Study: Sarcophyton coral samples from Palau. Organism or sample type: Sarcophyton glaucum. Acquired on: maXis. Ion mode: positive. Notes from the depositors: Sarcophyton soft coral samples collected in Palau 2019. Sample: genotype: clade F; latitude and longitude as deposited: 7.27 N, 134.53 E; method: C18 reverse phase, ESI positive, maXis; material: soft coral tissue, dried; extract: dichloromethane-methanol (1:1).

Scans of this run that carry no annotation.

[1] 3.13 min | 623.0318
269.9223	41
287.9366	41
289.9283	52
331.9426	80
351.9497	70
353.9470	42
393.9634	186
413.9709	122
415.9661	111
455.9833	162
457.9807	44
475.9911	194
477.9842	305
540.0042	870
541.0059	96
558.0145	263
559.0197	45
623.0325	999

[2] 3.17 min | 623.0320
289.9297	53
331.9435	83
351.9506	51
353.9438	36
393.9633	175
413.9705	82
415.9673	96
455.9823	144
475.9897	160
477.9854	303
478.9851	36
540.0038	816
541.0068	87
558.0152	267
623.0314	999

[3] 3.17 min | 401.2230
95.0534	18
105.0394	15
119.0568	20
133.0750	17
139.0860	18
159.0947	25
179.0557	20
181.0845	20
215.0801	20
267.1115	18
339.1765	43
341.2001	61
343.1838	24
343.2114	28
345.2302	284
361.1961	32
399.2080	107
401.2222	999

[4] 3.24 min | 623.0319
269.9222	37
287.9348	38
289.9301	60
331.9423	84
351.9511	74
353.9468	42
393.9630	155
395.9583	45
413.9716	114
415.9654	107
455.9803	135
457.9792	48
475.9886	164
477.9865	265
540.0041	803
541.0063	92
558.0153	256
623.0322	999

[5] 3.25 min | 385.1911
95.0512	55
105.0410	62
107.0540	71
119.0583	57
123.0903	53
186.0742	51
204.8755	73
205.0703	66
221.0281	56
325.2070	128
327.2160	84
341.1692	50
341.1940	77
345.2276	279
346.2311	84
359.1777	56
383.2078	80
385.1885	999

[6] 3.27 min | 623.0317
289.9296	59
290.9146	38
331.9443	91
351.9499	71
353.9481	40
393.9632	161
413.9704	97
415.9659	111
455.9819	141
457.9799	52
475.9912	165
477.9847	317
478.9897	40
540.0049	780
541.0062	82
558.0157	246
623.0319	999

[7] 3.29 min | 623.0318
289.9290	53
331.9427	83
351.9509	77
353.9449	39
393.9642	196
413.9709	123
415.9680	84
455.9816	169
457.9788	54
475.9913	158
477.9845	321
478.9833	41
540.0040	837
541.0071	91
558.0135	267
559.0166	35
623.0323	999

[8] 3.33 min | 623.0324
331.9433	79
351.9516	62
393.9633	161
413.9706	84
415.9662	91
455.9848	133
457.9808	39
475.9904	156
477.9853	275
540.0037	782
541.0072	82
558.0157	227
623.0314	999

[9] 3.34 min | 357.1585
105.0383	34
119.0532	28
131.0605	32
143.0589	37
145.0760	50
157.0772	33
159.0567	39
159.0912	46
169.0776	33
171.0925	39
181.0796	31
197.1125	51
257.1401	67
297.1335	999
298.1378	128
315.1440	32
355.1796	90
357.1580	791

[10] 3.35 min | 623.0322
289.9304	51
290.9139	35
331.9442	86
351.9507	49
353.9465	49
393.9630	134
413.9689	93
415.9638	91
455.9831	136
457.9776	55
475.9885	162
477.9843	291
540.0034	786
541.0051	82
558.0153	231
623.0315	999

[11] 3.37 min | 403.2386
105.0391	51
121.0741	57
131.0570	41
133.0737	37
135.0915	39
149.1045	35
341.1981	142
342.1981	65
343.2136	946
344.2193	187
345.1573	73
345.1974	111
345.2291	246
346.2342	35
361.1983	50
400.2116	52
401.2227	155
403.2379	999

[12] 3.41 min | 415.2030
95.0525	58
107.0512	55
131.0605	55
157.0777	59
159.0961	48
297.1297	48
325.1739	61
345.2291	162
353.1628	621
354.1634	62
355.1793	999
356.1799	207
357.1936	177
362.1983	46
369.2004	46
373.1933	46
413.1860	761
415.2029	959

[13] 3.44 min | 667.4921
291.1403	49
331.1407	154
339.1856	40
341.1988	145
342.2030	97
343.2146	999
344.2180	321
345.2296	721
346.2334	280
347.2457	150
353.1609	86
353.1968	92
355.1767	166
355.2114	107
357.1945	133
385.1907	188
622.0341	99
623.0359	57

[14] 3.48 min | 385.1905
95.0525	59
121.0710	88
137.0715	51
147.0886	57
165.0669	59
173.1069	78
191.0467	50
250.9219	55
259.1206	61
309.1234	52
323.1843	62
325.2065	127
327.2194	127
341.2001	93
359.1795	72
367.1753	119
383.2113	124
385.1911	999

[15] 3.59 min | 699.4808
106.0085	38
190.0760	57
247.1516	37
261.1678	25
277.1637	49
315.1821	660
316.1857	141
329.1978	49
343.2151	81
359.2100	194
360.2141	47
361.2260	999
362.2295	204
363.2324	31
697.4677	24

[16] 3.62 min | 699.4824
106.0091	48
190.0760	84
247.1518	90
260.1595	41
277.1653	83
315.1819	760
316.1857	191
329.1985	62
341.1994	37
343.2161	67
358.1966	42
359.2099	456
360.2125	129
361.2263	999
362.2289	266
397.1911	261
398.1955	102
697.4670	45

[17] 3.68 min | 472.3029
108.0198	34
139.0459	30
147.0895	50
153.0517	30
249.2014	56
251.1824	49
306.2271	47
308.2553	46
337.2605	96
345.2301	66
392.3058	150
393.3101	50
403.2360	42
408.3011	872
409.3058	294
413.1887	35
457.2735	43
472.3016	999

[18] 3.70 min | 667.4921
324.2100	22
343.2146	160
344.2186	33
345.2305	999
346.2336	222
347.2396	24
361.1968	36
363.2418	51

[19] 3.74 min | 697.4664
106.0084	89
190.0760	120
247.1506	162
277.1633	159
315.1816	361
316.1844	87
317.1612	298
318.1652	68
343.2141	104
357.1915	71
359.2106	788
360.2132	168
361.2260	999
362.2285	212
377.2210	86
397.1905	188
399.2074	82
697.4680	184

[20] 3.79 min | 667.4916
343.2147	308
344.2174	96
345.2304	999
346.2340	223
347.2379	30
665.4772	24

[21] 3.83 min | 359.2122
105.0393	275
119.0569	282
121.0729	281
131.0581	255
143.0595	272
145.0758	385
147.0553	200
155.0612	423
157.0771	297
159.0931	238
169.0787	322
171.0947	220
182.0881	238
183.0951	241
185.1113	250
195.0964	242
197.1127	999
215.1245	260

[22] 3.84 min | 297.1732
107.0555	260
131.0588	349
143.0592	393
145.0755	999
149.0697	261
155.0605	438
157.0791	349
159.0923	698
163.0891	284
173.0739	214
181.0809	300
191.0859	369
195.0992	330
197.1112	436
201.1442	338
205.1391	539
219.1570	960
247.1544	508

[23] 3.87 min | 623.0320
125.9633	38
289.9307	48
331.9442	63
351.9505	60
393.9639	144
413.9725	92
415.9649	124
455.9817	183
457.9795	48
475.9889	161
477.9850	316
478.9817	40
540.0039	827
541.0063	89
558.0159	274
623.0314	999

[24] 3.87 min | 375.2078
105.0397	777
107.0559	484
111.0501	999
131.0583	850
133.0751	984
135.0536	488
143.0598	756
145.0753	879
147.0914	522
157.0769	760
159.0923	831
161.0726	986
171.0939	551
185.1128	899
195.0963	512
197.1127	570
213.1093	795
231.1205	604

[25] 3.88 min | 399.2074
105.0385	13
119.0561	17
133.0729	21
145.0753	16
157.0776	14
159.0939	14
171.0936	13
197.1127	27
215.1237	17
321.1717	95
322.1736	20
337.1682	11
339.1836	93
340.1854	15
381.1953	180
382.1997	30
397.1886	14
399.2070	999

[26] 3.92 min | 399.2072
119.0562	16
133.0745	33
143.0592	15
159.0930	14
171.0950	16
185.1118	15
197.1131	31
215.1253	25
321.1712	153
322.1742	43
339.1833	95
340.1878	31
341.1964	14
381.1960	301
382.1993	56
383.2020	15
397.1934	24
399.2073	999

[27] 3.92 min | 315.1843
93.0370	574
105.0390	856
107.0552	628
119.0569	979
129.0418	389
131.0586	740
133.0739	708
135.0540	382
143.0594	839
145.0762	999
147.0558	376
157.0773	894
159.0927	762
169.0795	536
171.0935	670
183.0956	394
185.1120	477
195.0951	450

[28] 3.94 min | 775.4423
339.1825	25
381.1973	38
397.1918	108
399.2072	999
400.2108	247
401.2201	97
402.2228	23
403.2363	21

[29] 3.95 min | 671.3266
339.1819	47
341.1952	23
343.2157	178
344.1391	23
344.2169	37
351.1439	26
353.1655	128
353.1999	74
354.1694	37
355.1796	157
355.2179	82
357.1937	82
359.2039	21
369.1988	21
399.2030	30
509.2680	123
510.2782	44
671.3258	999

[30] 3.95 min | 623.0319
269.9218	36
289.9297	45
331.9435	75
351.9512	76
353.9453	41
393.9636	176
413.9702	100
415.9671	73
455.9835	168
457.9787	57
475.9881	171
477.9845	303
540.0036	838
541.0060	100
558.0154	275
623.0309	999

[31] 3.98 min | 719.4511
321.1713	37
337.1709	26
339.1814	94
340.1853	27
341.1995	93
343.2146	579
344.2188	119
345.2257	36
381.1964	65
397.1912	97
398.1921	34
399.2079	999
400.2104	277
401.2190	147
402.2228	26
403.2391	161
404.2440	26

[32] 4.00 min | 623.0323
289.9309	52
331.9446	72
351.9515	56
393.9651	177
413.9707	84
415.9684	95
455.9827	141
457.9778	44
475.9909	147
477.9845	290
540.0042	812
541.0062	76
558.0141	226
623.0317	999

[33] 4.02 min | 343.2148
93.0368	81
105.0385	80
119.0576	42
121.0740	56
131.0572	62
133.0744	96
143.0612	52
145.0750	49
155.0621	42
159.0927	51
171.0936	45
173.1093	57
181.0806	62
197.1113	68
199.1291	49
267.1962	52
341.1976	412
343.2134	999

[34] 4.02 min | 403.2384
91.0208	30
93.0368	26
105.0397	55
107.0568	35
119.0571	25
121.0725	38
145.0771	35
147.0922	36
161.1092	30
321.2281	37
341.1981	181
342.2037	52
343.2145	585
344.2185	139
345.2255	52
359.1847	40
401.2207	440
403.2384	999

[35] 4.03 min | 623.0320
289.9328	59
290.9147	35
331.9429	79
351.9488	51
393.9626	183
395.9589	36
413.9720	101
415.9659	94
455.9827	142
457.9773	51
475.9905	169
477.9858	297
540.0042	804
541.0059	96
558.0147	253
623.0309	999

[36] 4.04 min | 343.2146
91.0220	47
93.0368	56
119.0560	67
121.0710	69
130.9750	70
133.0776	60
145.0757	93
147.0930	54
149.0690	45
156.0108	48
159.0578	43
159.0924	57
161.1152	54
169.0798	44
209.1126	53
211.1318	106
341.1974	412
343.2131	999

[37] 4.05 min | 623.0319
287.9345	37
289.9298	52
331.9427	85
333.9383	39
351.9495	58
393.9641	149
413.9707	111
415.9656	91
455.9818	148
457.9783	53
475.9900	162
477.9862	323
540.0044	793
541.0048	81
558.0142	265
623.0312	999

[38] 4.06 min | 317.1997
105.0391	961
119.0571	997
121.0726	684
131.0582	786
133.0738	999
145.0752	883
147.0914	982
155.0609	578
157.0764	883
159.0571	626
159.0923	960
169.0783	788
171.0939	719
183.0953	945
197.1128	717
199.1281	613
215.1250	641
227.1253	720

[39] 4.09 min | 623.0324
289.9307	47
329.9483	40
331.9442	76
351.9505	67
393.9643	159
413.9706	110
415.9661	93
455.9814	173
457.9747	41
475.9897	196
477.9845	305
540.0045	824
541.0052	81
558.0139	262
623.0327	999

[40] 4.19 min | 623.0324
269.9220	47
289.9283	41
291.9258	37
329.9471	37
331.9431	88
351.9498	66
353.9454	44
393.9632	155
413.9715	94
415.9663	102
455.9829	159
457.9794	56
475.9906	176
477.9860	305
540.0047	774
541.0049	83
558.0151	252
623.0324	999

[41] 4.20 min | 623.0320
289.9302	74
331.9438	103
333.9406	41
351.9514	56
393.9638	178
395.9624	45
413.9701	138
415.9656	117
455.9837	155
457.9792	61
475.9898	177
477.9846	307
478.9882	43
540.0040	858
541.0085	96
558.0156	284
623.0312	999

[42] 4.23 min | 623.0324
287.9328	40
289.9302	47
331.9432	100
351.9517	54
353.9444	41
373.9586	40
393.9625	167
413.9703	112
415.9667	122
455.9825	156
457.9802	47
475.9893	161
477.9858	311
478.9873	41
540.0033	844
541.0065	111
558.0156	273
623.0317	999

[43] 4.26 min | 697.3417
156.0116	7
276.1175	13
339.1822	14
343.2153	7
347.0831	12
357.1482	51
358.1468	7
365.0960	14
381.1981	10
397.1900	29
398.1936	6
399.2047	17
421.1234	7
535.2867	116
536.2892	44
537.2873	7
695.3297	16
697.3422	999

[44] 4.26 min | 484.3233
86.0646	23
104.0760	999
105.0797	69
132.0745	304
178.0865	126
252.1305	30
484.3234	931

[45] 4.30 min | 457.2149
95.0506	35
145.0746	45
159.0945	34
185.1123	25
187.0547	41
201.1444	29
335.1510	45
337.1683	426
338.1719	62
339.1828	30
379.1752	33
395.1769	145
397.1906	999
398.1958	242
399.2053	86
455.1980	162
455.2905	32
457.2152	289

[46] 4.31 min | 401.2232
93.0382	40
107.0542	37
113.0659	37
121.0726	32
131.0590	31
133.0721	27
145.0751	35
175.0877	28
323.1879	67
339.1837	232
340.1871	52
341.1632	65
341.1973	323
342.2003	61
343.2168	72
383.2105	94
399.2072	287
401.2224	999

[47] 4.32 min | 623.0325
289.9300	58
331.9430	71
351.9526	63
393.9624	154
413.9706	120
415.9673	132
455.9833	148
475.9897	180
477.9851	254
540.0049	790
541.0063	98
558.0157	278
623.0318	999

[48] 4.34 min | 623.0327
289.9303	64
331.9427	72
351.9531	67
353.9470	50
393.9632	162
395.9609	37
413.9698	113
415.9660	106
455.9832	153
457.9774	51
475.9910	152
477.9852	339
540.0046	732
541.0046	99
558.0148	284
623.0317	999

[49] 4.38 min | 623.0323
125.9628	37
289.9324	44
331.9428	82
351.9528	56
393.9623	169
413.9697	99
415.9671	77
455.9828	161
457.9760	44
475.9883	152
477.9845	297
540.0035	784
541.0060	90
558.0135	231
559.0180	40
623.0316	999

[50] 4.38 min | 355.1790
91.0203	78
105.0399	88
107.0542	82
119.0546	79
130.9741	203
133.0747	73
143.0599	82
145.0769	62
148.9862	109
159.0930	61
167.0000	90
183.0975	61
197.1120	63
293.0454	105
311.0536	93
315.1503	110
353.1631	94
355.1794	999

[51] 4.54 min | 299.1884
105.0391	775
107.0544	648
119.0572	929
121.0737	598
131.0589	766
133.0745	717
143.0597	672
145.0758	893
147.0927	617
157.0773	642
159.0925	793
171.0944	743
173.0737	545
183.0958	545
197.1134	688
211.1282	545
281.1768	757
299.1875	999

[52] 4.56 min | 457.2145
105.0395	36
117.0398	38
119.0558	47
145.0753	39
157.0761	51
161.0748	43
163.0524	40
175.0920	65
203.0871	39
207.0814	71
293.1760	55
337.1669	835
338.1718	151
339.1793	51
397.1909	999
398.1927	265
399.2033	84
457.2150	736

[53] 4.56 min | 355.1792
105.0392	24
117.0416	16
119.0572	37
121.0353	23
121.0698	17
129.0429	16
133.0744	27
143.0611	21
159.0929	23
161.0760	16
169.0775	21
207.0968	17
209.1117	18
223.1358	18
253.1794	17
353.1634	27
353.1998	27
355.1785	999

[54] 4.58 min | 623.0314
289.9325	52
290.9147	40
331.9434	94
351.9521	53
393.9628	148
413.9720	120
415.9666	113
455.9831	163
457.9807	58
475.9910	171
477.9855	317
478.9799	45
540.0038	885
541.0076	93
558.0140	271
623.0314	999

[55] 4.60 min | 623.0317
269.9237	42
287.9346	41
289.9321	40
331.9442	79
351.9518	67
393.9644	182
395.9590	43
413.9710	109
415.9661	107
455.9825	143
457.9765	56
475.9882	208
477.9851	320
478.9809	37
540.0037	849
541.0068	100
558.0144	241
623.0322	999

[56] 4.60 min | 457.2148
95.0528	54
105.0376	73
109.0347	79
109.0708	64
119.0588	60
149.0714	54
151.0482	70
337.1689	229
338.1732	53
390.2913	66
392.3058	197
395.1684	55
397.1899	687
398.1927	210
399.2110	232
454.2918	54
455.1988	76
457.2149	999

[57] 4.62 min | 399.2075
105.0403	22
107.0559	19
131.0594	29
133.0748	27
143.0605	27
145.0744	32
185.1118	19
319.1580	27
337.1671	24
339.1829	589
340.1878	86
341.1941	33
355.1505	22
373.1574	25
379.1832	25
391.1725	19
397.1913	52
399.2072	999

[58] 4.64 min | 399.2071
98.9440	21
105.0394	28
107.0551	20
109.0701	14
119.0569	29
131.0589	16
133.0750	23
143.0604	16
145.0753	29
311.1566	16
339.1836	559
340.1866	96
341.1966	22
355.1483	31
356.1523	18
373.1609	29
391.1741	27
399.2069	999

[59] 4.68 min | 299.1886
81.0348	462
91.0217	385
93.0370	375
95.0535	343
105.0389	536
107.0547	426
119.0565	638
131.0584	464
133.0745	533
143.0600	607
145.0753	561
147.0924	422
157.0771	469
159.0931	472
165.0674	732
171.0936	404
250.2374	425
280.2495	999

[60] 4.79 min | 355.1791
93.0364	20
105.0389	15
107.0556	18
119.0558	17
131.0583	23
145.0767	26
149.1075	19
157.0774	14
158.0828	18
165.0677	22
167.0601	15
173.1067	18
183.0937	19
185.0254	14
197.1116	17
199.0913	15
253.1837	15
355.1791	999

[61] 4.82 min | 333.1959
107.0555	249
109.0705	236
119.0583	174
121.0730	125
133.0746	182
135.0535	118
143.0594	183
145.0762	227
149.0732	195
157.0770	188
159.0924	181
165.0680	999
177.0692	183
185.1102	130
189.0724	152
199.0933	129
203.0866	281
333.1929	229

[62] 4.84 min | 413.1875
309.1711	17
335.1547	27
353.1632	651
354.1670	133
355.1767	25
371.2096	13
413.1870	999

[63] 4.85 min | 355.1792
107.0547	23
119.0557	33
123.0518	26
131.0595	29
135.0568	23
137.0333	31
143.0556	24
149.1071	31
156.0706	27
161.0728	23
172.1007	23
185.1096	30
191.1251	27
195.0952	23
205.0984	24
225.1507	30
353.1924	33
355.1791	999

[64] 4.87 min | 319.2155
93.0375	553
105.0391	887
107.0550	640
119.0566	999
121.0723	759
131.0582	599
133.0744	813
143.0602	732
145.0757	905
147.0921	814
157.0770	686
159.0928	890
161.1098	535
163.0882	565
171.0948	705
173.1098	643
185.1112	518
199.1294	566

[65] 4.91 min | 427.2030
109.0697	25
119.0571	36
121.0726	35
131.0581	41
143.0591	29
147.0535	26
157.0781	40
159.0949	40
171.0965	29
173.1124	36
175.0906	38
183.0961	52
203.0850	26
267.1604	41
367.1794	999
368.1841	234
369.1895	65
427.2021	691

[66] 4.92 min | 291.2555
81.0350	732
93.0372	513
95.0531	930
105.0394	262
107.0552	694
109.0707	999
121.0723	683
123.0884	580
133.0745	266
135.0896	542
137.1050	260
147.0910	326
149.1081	679
161.1084	397
163.1247	377
217.1759	254
273.2426	235
291.2551	492

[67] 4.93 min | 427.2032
99.0114	67
107.0554	93
121.0735	80
133.0750	100
135.0881	59
147.0900	61
157.0764	63
159.0930	129
161.1092	73
171.0961	62
197.1124	56
199.1263	73
329.2278	62
367.1796	999
368.1814	274
369.1931	125
387.2412	206
427.2025	597

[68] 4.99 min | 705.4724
339.1832	114
340.1868	23
341.1991	999
342.2027	221
343.2117	71
345.2311	44
387.2430	470
388.2463	113

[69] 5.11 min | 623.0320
289.9325	50
291.9291	36
331.9456	80
351.9518	58
393.9641	156
413.9711	103
415.9675	94
455.9827	146
457.9793	45
475.9904	155
477.9858	308
540.0037	725
541.0053	80
558.0140	244
623.0323	999

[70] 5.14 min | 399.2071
79.0187	6
115.0576	11
121.0759	7
131.0577	6
133.0735	7
143.0614	7
159.0930	7
171.0941	8
295.1876	6
337.1670	23
338.1688	7
339.1827	181
340.1850	35
341.1989	19
355.2129	13
357.1916	10
397.1914	78
399.2072	999

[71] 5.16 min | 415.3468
70.0281	153
97.0434	39
113.0417	42
115.0572	999
116.0414	364
117.0446	27
133.0704	86
141.0399	65
158.0575	67
159.0542	26
361.3127	56
379.3241	98
380.3096	117
381.3120	30
397.3348	71
398.3212	93
399.3242	21
415.3458	54

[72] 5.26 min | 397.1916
105.0394	30
107.0546	43
117.0405	55
119.0571	84
133.0750	32
135.0545	101
145.0758	26
159.0934	27
163.0526	83
171.0948	33
173.1099	26
175.0524	27
185.1101	22
269.1758	37
337.1676	999
338.1714	172
339.1779	53
397.1917	137

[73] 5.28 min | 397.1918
105.0392	31
107.0547	67
117.0405	45
119.0571	65
133.0741	32
135.0540	117
145.0766	34
157.0759	39
159.0932	37
163.0522	58
171.0940	37
175.0533	29
195.0959	40
269.1760	33
337.1675	999
338.1693	183
339.1816	142
397.1908	188

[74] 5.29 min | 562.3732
86.0624	11
104.0760	497
105.0792	31
132.0750	202
133.0780	16
178.0861	70
252.1295	13
562.3725	999
